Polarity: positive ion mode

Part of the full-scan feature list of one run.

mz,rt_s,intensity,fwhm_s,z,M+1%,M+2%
544.338,736,9.1e1,4,1,32,-
277.214,736,8.0e1,3,-,-,-
261.218,736,2.8e1,9,-,-,-
317.205,736,2.6e1,2,-,-,-
415.224,736,5.7e1,8,-,-,-
240.096,736,2.8e1,5,-,-,-
100.508,737,4.7e1,22,-,-,-
184.989,737,2.3e1,5,-,-,-
141.983,737,2.2e1,5,-,-,-
158.962,738,4.1e1,19,-,-,-
115.964,738,2.5e1,22,-,-,-
186.965,740,2.9e1,5,-,-,-
340.356,742,2.3e1,4,-,-,-
128.952,742,1.9e1,13,-,-,-
839.498,743,3.2e1,10,-,-,-
703.387,744,4.4e1,9,1,42,-
357.297,744,2.3e1,5,1,35,-
113.965,744,2.9e1,17,-,-,-
507.281,745,1.9e1,5,-,-,-
113.015,745,2.3e1,17,-,-,-
529.256,746,2.2e1,4,-,-,-
433.233,746,3.1e1,5,-,-,-
140.995,749,2.3e1,9,-,-,-
355.277,750,2.1e1,4,-,-,-
340.357,751,2.8e1,5,-,-,-
141.957,752,2.8e1,3,-,-,-
544.334,752,8.2e1,7,-,-,-
289.637,752,3.5e1,4,-,-,-
545.345,753,2.7e1,4,-,-,-
149.024,755,6.1e1,5,-,-,-
158.961,755,3.8e1,21,-,-,-
184.984,755,3.7e1,27,-,-,-
141.986,755,2.5e1,7,-,-,-
301.141,755,6.2e1,4,-,-,-
111.519,755,3.7e1,52,-,-,-
113.962,759,2.8e1,11,-,-,-
524.298,760,2.5e1,2,-,-,-
110.017,760,2.4e1,43,-,-,-
840.493,760,2.3e1,7,-,-,-
139.988,761,5.9e1,38,-,-,-
